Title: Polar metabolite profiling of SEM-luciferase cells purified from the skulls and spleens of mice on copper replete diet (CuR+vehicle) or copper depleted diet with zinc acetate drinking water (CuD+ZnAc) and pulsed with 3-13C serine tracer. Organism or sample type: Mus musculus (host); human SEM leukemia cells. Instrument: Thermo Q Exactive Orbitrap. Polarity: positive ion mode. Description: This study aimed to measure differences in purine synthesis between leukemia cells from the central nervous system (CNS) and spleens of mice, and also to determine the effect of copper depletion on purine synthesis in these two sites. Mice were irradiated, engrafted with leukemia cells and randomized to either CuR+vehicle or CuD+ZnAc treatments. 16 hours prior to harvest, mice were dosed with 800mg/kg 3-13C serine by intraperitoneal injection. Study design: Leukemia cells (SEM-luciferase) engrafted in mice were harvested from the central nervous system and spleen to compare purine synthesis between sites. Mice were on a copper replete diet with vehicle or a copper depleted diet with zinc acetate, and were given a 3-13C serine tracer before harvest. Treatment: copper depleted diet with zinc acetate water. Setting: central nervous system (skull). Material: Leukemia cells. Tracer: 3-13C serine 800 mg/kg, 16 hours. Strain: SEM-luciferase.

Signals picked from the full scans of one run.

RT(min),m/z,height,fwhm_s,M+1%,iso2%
9.21,453.028,3.1e5,11,-,-
9.21,212.162,2.5e5,7,-,-
9.21,371.978,2.1e5,9,-,-
9.21,530.057,2.1e5,7,-,-
9.21,343.279,1.8e5,13,-,-
9.21,184.040,1.8e5,10,-,-
9.21,160.180,1.7e5,13,-,-
9.21,247.160,1.7e5,24,-,-
9.21,159.148,1.2e5,7,-,-
9.23,612.072,6.9e5,16,32,-
9.23,663.072,3.7e5,10,-,-
9.23,621.998,3.2e5,9,-,-
9.23,723.479,2.5e5,32,-,-
9.23,458.054,2.4e5,10,-,-
9.23,280.153,1.9e5,14,-,-
9.23,180.065,1.7e5,8,-,-
9.24,270.093,1.4e6,16,-,-
9.24,472.067,6.4e5,13,-,-
9.24,600.015,6.1e5,11,-,-
9.24,264.032,3.2e5,10,-,-
9.24,363.037,2.7e5,17,-,-
9.24,755.077,2.5e5,8,-,-
9.24,134.080,2.4e5,15,-,-
9.24,117.102,2.1e5,19,-,-
9.24,113.034,2.1e5,15,-,-
9.26,766.067,1.3e6,9,30,-
9.26,916.116,1.0e6,10,37,-
9.26,213.014,9.0e5,14,-,-
9.26,508.075,5.7e5,15,-,-
9.26,412.367,5.6e5,250,-,-
9.26,813.118,5.1e5,8,-,-
9.26,774.022,5.0e5,10,-,-
9.26,192.032,4.1e5,16,-,-
9.26,227.063,3.6e5,16,-,-
9.26,281.130,3.5e5,24,-,-
9.26,393.083,3.1e5,18,-,-
9.26,461.332,2.8e5,80,-,-
9.26,205.080,2.5e5,20,-,-
9.26,603.098,2.4e5,15,-,-
9.26,350.310,2.3e5,15,-,-
9.26,428.153,1.9e5,7,-,-
9.26,784.553,1.8e5,14,-,-
9.26,380.318,1.6e5,9,-,-
9.28,877.019,8.3e5,10,-,-
9.28,465.963,6.9e5,14,-,-
9.28,649.044,5.4e5,9,-,-
9.28,858.075,5.3e5,11,-,-
9.28,295.091,5.0e5,15,-,-
9.28,664.427,5.0e5,113,-,-
9.28,187.070,4.5e5,9,-,-
9.28,742.055,4.4e5,9,-,-
9.28,244.052,3.9e5,16,-,-
9.28,350.996,3.3e5,13,-,-
9.28,172.071,3.3e5,15,-,-
9.28,107.008,2.4e5,9,-,-
9.28,95.005,1.9e5,7,-,-
9.28,273.245,1.8e5,11,-,-
9.28,188.127,1.7e5,16,-,-
9.28,211.069,1.7e5,10,-,-
9.30,349.001,9.1e5,14,-,-
9.30,471.971,4.4e5,15,-,-
9.30,302.075,3.4e5,15,-,-
9.30,491.003,3.3e5,14,-,-
9.30,182.080,3.3e5,90,-,-
9.30,505.981,3.1e5,13,-,-
9.30,470.977,2.9e5,18,-,-
9.30,762.561,2.7e5,42,-,-
9.30,358.081,2.5e5,26,-,-
9.30,174.075,2.5e5,47,-,-
9.30,297.036,2.2e5,9,-,-
9.30,322.030,2.2e5,9,-,-
9.30,184.105,1.8e5,17,-,-
9.30,370.033,1.8e5,9,-,-
9.30,641.998,1.7e5,9,-,-
9.32,342.053,6.0e5,16,-,-
9.32,639.038,5.9e5,9,-,-
9.32,296.053,5.2e5,14,-,-
9.32,232.125,5.0e5,13,-,-
9.32,411.141,4.1e5,21,-,-
9.32,251.179,2.3e5,28,-,-
9.32,553.017,2.1e5,9,-,-
9.32,95.006,2.0e5,8,-,-
9.34,721.473,1.2e6,184,-,-
9.34,160.060,8.0e5,21,-,-
9.34,337.026,5.6e5,14,-,-
9.34,247.087,5.5e5,17,-,-
9.34,932.097,4.6e5,7,-,-
9.34,263.047,3.2e5,25,-,-
9.34,232.077,3.2e5,26,-,-
9.34,116.143,2.9e5,40,-,-
9.34,158.044,2.7e5,22,-,-
9.34,198.075,2.7e5,18,-,-
9.34,814.598,2.4e5,13,-,-
9.34,428.250,1.9e5,10,-,-
9.36,192.049,1.1e6,20,-,-
9.36,176.055,9.9e5,30,-,-
9.36,256.088,9.5e5,24,-,-
9.36,755.109,5.7e5,13,-,-
9.36,257.036,4.5e5,14,-,-
9.36,420.309,4.3e5,9,-,-
9.36,819.093,2.3e5,7,-,-
9.36,119.035,2.2e5,21,-,-
9.36,184.046,2.1e5,13,-,-
9.36,71.939,2.1e5,23,-,-
9.36,395.087,2.0e5,7,-,-
9.36,196.060,2.0e5,15,-,-
9.36,256.169,1.9e5,14,-,-
9.36,155.106,1.8e5,16,-,-
9.36,403.096,1.6e5,9,-,-
9.38,175.071,9.6e5,17,-,-
9.38,832.008,3.5e5,10,-,-
9.38,572.033,3.4e5,14,-,-
9.38,255.002,3.1e5,20,-,-
9.38,663.419,3.0e5,44,-,-
9.38,570.423,2.2e5,26,-,-
9.38,790.591,2.1e5,13,-,-
9.38,378.062,2.0e5,10,-,-
9.38,343.279,2.0e5,7,-,-
9.40,791.123,8.0e5,13,27,-
9.40,112.039,5.7e5,52,-,-
9.40,126.054,5.0e5,14,-,-
9.40,426.966,3.2e5,14,-,-
9.40,703.541,2.6e5,18,-,-
9.40,732.519,2.5e5,29,-,-
9.40,174.039,2.3e5,18,-,-
9.40,211.167,2.0e5,29,-,-
9.40,266.080,1.8e5,7,-,-
9.40,106.086,1.8e5,16,-,-
9.40,255.200,1.5e5,8,-,-
9.40,269.203,1.5e5,13,-,-
9.42,428.059,4.5e5,18,-,-
9.42,278.077,4.1e5,26,-,-
9.42,646.009,4.0e5,6,-,-
9.42,307.054,3.0e5,14,-,-
9.42,202.107,2.8e5,13,-,-
9.42,239.134,2.7e5,13,-,-
9.42,652.018,2.4e5,8,-,-
9.42,402.065,2.4e5,8,-,-
9.42,533.354,2.4e5,30,-,-
9.42,396.177,2.2e5,29,-,-
9.42,129.065,2.0e5,14,-,-
9.44,168.065,1.1e6,14,-,-
9.44,187.079,4.8e5,13,-,-
9.44,365.050,4.7e5,15,-,-
9.44,180.086,3.4e5,46,-,-
9.44,965.075,3.4e5,22,-,-
9.44,325.062,3.3e5,22,-,-
9.44,394.331,3.1e5,25,-,-
9.44,319.111,2.8e5,13,-,-
9.44,123.044,2.4e5,8,-,-
9.44,140.070,2.0e5,22,-,-
9.44,141.018,2.0e5,20,-,-
9.44,758.537,1.9e5,8,-,-
9.44,242.170,1.6e5,25,-,-
9.44,71.938,1.5e5,32,-,-
9.45,360.097,1.2e6,15,-,-
9.45,269.092,1.2e6,235,-,-
9.45,235.088,1.2e6,17,-,-
9.45,210.059,1.1e6,13,-,-
9.45,255.058,1.0e6,9,-,-
9.45,239.027,9.5e5,10,-,-
9.45,649.431,7.1e5,28,-,-
9.45,262.095,4.5e5,15,-,-
9.45,844.407,3.7e5,16,62,-
9.45,285.084,2.7e5,54,-,-
9.45,812.583,2.5e5,44,-,-
9.45,198.184,2.2e5,14,-,-
9.45,273.246,2.0e5,7,-,-
9.45,746.572,1.8e5,18,-,-
9.45,118.065,1.6e5,9,-,-
9.45,145.068,1.5e5,9,-,-
9.45,120.080,1.5e5,8,-,-
9.47,771.057,9.4e5,6,-,-
9.47,591.003,5.5e5,7,-,-
9.47,352.304,5.4e5,147,-,-
9.47,410.352,5.3e5,240,-,-
9.47,680.447,4.2e5,162,-,-
9.47,276.109,2.9e5,15,-,-
9.47,956.110,2.9e5,5,-,-
9.47,274.084,2.7e5,14,-,-
9.47,159.157,2.7e5,163,-,-
9.47,358.121,2.5e5,7,-,-
9.47,347.058,2.3e5,21,-,-
9.47,396.062,2.0e5,8,-,-
9.47,254.102,1.4e5,8,-,-
9.49,466.033,1.3e6,10,-,-
9.49,245.036,9.7e5,13,-,-
9.49,789.588,6.5e5,65,-,-
9.49,131.033,5.5e5,17,-,-
9.49,456.052,4.4e5,8,-,-
9.49,353.046,4.3e5,9,-,-
9.49,300.072,4.1e5,11,-,-
9.49,912.080,3.3e5,7,-,-
9.49,83.233,2.7e5,8,-,-
9.49,941.883,2.6e5,16,-,-
9.49,416.049,2.4e5,10,-,-
9.49,83.232,2.2e5,7,-,-
9.49,150.112,1.5e5,9,-,-
9.51,545.994,1.1e6,9,-,-
9.51,142.019,8.2e5,9,-,-
9.51,756.142,6.2e5,9,-,-
9.51,484.077,5.2e5,23,-,-
9.51,607.047,5.0e5,6,-,-
9.51,480.059,3.2e5,14,-,-
9.51,377.147,3.0e5,44,-,-
9.51,776.051,2.8e5,11,-,-
9.51,465.049,2.7e5,7,-,-
9.51,732.022,2.6e5,10,-,-
9.55,851.064,9.4e5,11,35,-
9.55,748.068,2.5e5,9,-,-
9.57,527.046,3.3e5,9,-,-
9.57,380.148,2.9e5,47,-,-
9.57,118.079,2.1e5,10,-,-
9.59,371.017,1.3e6,19,-,-
9.59,798.082,3.5e5,10,-,-
9.59,897.164,3.1e5,9,-,-
9.59,161.992,2.6e5,25,-,-
9.59,80.973,2.0e5,20,-,-
9.59,187.071,1.8e5,9,-,-
9.59,658.476,1.5e5,18,-,-
9.61,120.966,1.1e6,30,-,-
9.61,284.033,8.0e5,15,-,-
9.61,220.000,5.9e5,22,-,-
9.61,465.991,5.2e5,15,-,-
9.61,326.995,4.5e5,31,-,-
9.61,142.072,4.5e5,16,-,-
9.61,142.035,3.6e5,20,-,-
9.61,401.129,3.2e5,17,-,-
9.61,939.106,3.1e5,5,-,-
9.61,820.575,2.6e5,9,-,-
9.61,730.015,2.6e5,10,-,-
9.61,138.042,2.4e5,13,-,-
9.61,142.015,2.4e5,8,-,-
9.61,838.090,2.3e5,8,-,-
9.61,647.531,2.1e5,8,-,-
9.61,400.284,2.0e5,122,-,-
9.61,842.592,2.0e5,7,-,-
9.61,425.156,1.9e5,9,-,-
9.61,120.080,1.6e5,133,-,-
9.63,739.073,1.2e6,7,26,-
9.63,457.278,1.2e6,333,-,-
9.63,988.117,1.1e6,8,-,-
9.63,635.559,1.1e6,9,44,-
9.63,787.572,1.0e6,10,-,-
9.63,728.051,9.7e5,10,-,-
9.63,917.603,9.5e5,7,-,-
9.63,880.097,9.2e5,8,34,-
9.63,777.082,8.8e5,8,56,-
9.63,717.060,8.2e5,10,51,-
9.63,576.040,7.5e5,9,-,-
9.63,847.594,6.7e5,7,-,-
9.63,653.040,6.5e5,11,38,-
9.63,347.151,5.7e5,14,-,-
9.63,532.086,5.2e5,17,-,-
9.63,646.054,4.9e5,14,62,-
9.63,697.068,4.7e5,13,50,-
9.63,679.554,4.7e5,8,77,-
9.63,386.042,4.7e5,13,-,-
9.63,880.599,4.5e5,8,69,-
9.63,869.074,3.9e5,10,-,-
9.63,739.575,3.8e5,7,82,-
9.63,70.120,3.7e5,10,-,-
9.63,78.455,3.6e5,10,-,-
9.63,97.028,3.5e5,13,-,-
9.63,918.105,3.2e5,8,-,-
9.63,70.119,3.2e5,11,-,-
9.63,788.071,3.0e5,11,-,-
9.63,407.085,3.0e5,14,-,-
9.63,868.595,3.0e5,7,-,-
9.63,78.454,2.9e5,10,-,-
9.63,549.045,2.7e5,14,-,-
9.63,320.987,2.6e5,14,-,-
9.63,435.194,2.5e5,119,-,-
9.63,426.346,2.4e5,63,-,-
9.63,912.136,2.4e5,18,-,-
9.63,205.189,2.3e5,69,-,-
9.63,297.123,2.2e5,7,-,-
9.63,190.107,2.2e5,90,-,-
9.63,94.124,2.0e5,7,-,-
9.63,94.122,1.9e5,7,-,-
9.63,307.020,1.7e5,17,-,-
9.65,646.550,1.1e6,9,-,-
9.65,809.585,1.1e6,9,56,-
9.65,706.570,9.8e5,8,-,-
9.65,757.056,7.4e5,11,51,-
9.65,342.996,5.6e5,15,-,-
9.65,950.611,5.1e5,8,69,-
9.65,439.144,3.1e5,11,-,-
9.65,794.061,2.7e5,11,-,-
9.65,89.107,2.1e5,15,-,-
9.65,158.080,1.9e5,71,-,-
9.65,588.995,1.7e5,13,-,-
9.65,156.073,1.7e5,8,-,-
9.67,143.023,8.9e5,20,-,-
9.67,110.071,6.0e5,10,-,-
9.67,131.162,5.7e5,153,-,-
9.67,270.140,5.6e5,16,-,-
9.67,353.098,4.7e5,9,-,-
9.67,428.359,4.4e5,21,-,-
9.67,898.079,3.3e5,11,-,-
9.67,354.320,2.6e5,84,-,-
9.67,70.760,2.4e5,13,-,-
9.67,124.039,2.2e5,16,-,-
9.67,194.084,2.0e5,9,-,-
9.67,752.483,1.9e5,5,-,-
9.67,577.380,1.8e5,25,-,-
9.67,350.310,1.7e5,151,-,-
9.67,665.431,1.7e5,15,-,-
9.68,142.030,1.1e6,18,-,-
9.68,351.044,9.8e5,16,-,-
9.68,512.022,9.5e5,15,17,-
9.68,179.981,5.9e5,30,-,-
9.68,306.019,5.9e5,21,-,-
9.68,141.981,4.3e5,17,-,-
9.68,233.062,2.9e5,15,-,-
9.68,896.083,2.3e5,6,-,-
9.68,703.541,2.1e5,11,-,-
9.70,157.080,5.1e5,16,-,-
9.70,825.570,4.4e5,6,-,-
9.70,491.978,3.6e5,17,-,-
9.70,858.579,2.1e5,8,-,-
9.72,945.074,4.8e5,7,-,-
9.72,755.059,4.3e5,8,-,-
9.72,169.169,3.0e5,44,-,-
9.72,570.423,2.4e5,16,-,-
9.72,684.548,2.4e5,5,-,-
9.72,632.993,2.0e5,9,-,-
9.72,343.279,1.9e5,81,-,-
9.72,248.071,1.9e5,23,-,-
9.72,506.224,1.5e5,49,-,-
9.74,114.091,1.1e6,83,-,-
9.74,663.026,1.1e6,9,-,-
9.74,685.009,3.7e5,8,-,-
9.74,232.136,2.5e5,15,-,-
9.74,210.074,2.1e5,34,-,-
9.74,278.089,2.0e5,16,-,-
9.74,256.169,1.3e5,18,-,-
9.76,826.030,2.1e5,7,-,-
9.76,179.063,1.9e5,7,-,-
9.76,204.132,1.7e5,14,-,-
9.76,349.056,1.7e5,9,-,-
9.76,120.044,1.4e5,14,-,-
9.78,221.074,8.6e5,17,-,-
9.78,902.029,3.8e5,7,-,-
9.78,761.005,3.7e5,8,-,-
9.78,686.972,1.4e5,9,-,-
9.80,185.989,4.7e5,49,-,-
9.80,543.989,3.7e5,9,-,-
9.80,309.029,2.8e5,39,-,-
9.80,358.081,2.7e5,16,-,-
9.80,402.982,2.2e5,11,-,-
9.80,196.060,1.9e5,46,-,-
9.80,106.086,1.5e5,60,-,-
9.80,150.127,1.4e5,12,-,-
9.80,362.079,1.4e5,8,-,-
9.80,226.068,1.1e5,8,-,-
9.82,422.956,4.4e5,16,-,-
9.82,545.953,3.1e5,18,-,-
9.82,522.008,2.6e5,7,-,-
9.82,104.078,2.0e5,30,-,-
9.82,747.083,1.7e5,8,-,-
9.82,247.123,1.7e5,9,-,-
9.84,312.103,2.1e5,53,-,-
9.84,263.068,1.9e5,54,-,-
9.84,117.073,1.6e5,59,-,-
9.84,533.354,1.4e5,22,-,-
9.84,245.059,1.4e5,14,-,-
9.84,115.050,1.4e5,37,-,-
9.84,255.200,1.1e5,17,-,-
9.86,253.098,8.9e5,129,-,-
9.86,146.080,6.4e5,46,-,-
9.86,160.060,3.9e5,48,-,-
9.86,438.353,3.5e5,55,-,-
9.86,475.066,2.2e5,12,-,-
9.86,752.483,1.9e5,17,-,-
9.86,71.939,1.8e5,59,-,-
9.86,128.034,1.5e5,66,-,-
9.86,388.235,1.4e5,29,-,-
9.86,468.361,1.3e5,8,-,-
9.86,172.096,1.2e5,9,-,-
9.88,606.063,7.3e5,13,28,-
9.88,299.958,3.7e5,17,-,-
9.88,105.104,3.5e5,33,-,-
9.88,487.030,2.4e5,12,-,-
9.88,459.876,2.3e5,9,-,-
9.88,845.411,2.0e5,18,-,-
9.88,269.203,1.8e5,35,-,-
9.88,141.065,1.5e5,8,-,-
9.88,296.086,1.4e5,25,-,-
9.88,129.065,1.2e5,7,-,-
9.88,200.091,1.2e5,36,-,-
9.89,379.917,3.0e5,12,-,-
9.89,617.078,2.9e5,12,-,-
9.89,502.914,2.4e5,14,-,-
9.89,403.096,2.2e5,29,-,-
9.89,264.083,1.3e5,10,-,-
9.89,133.079,1.2e5,32,-,-
9.89,324.203,1.0e5,9,-,-
9.91,283.957,2.4e5,25,-,-
9.91,247.160,1.8e5,64,-,-
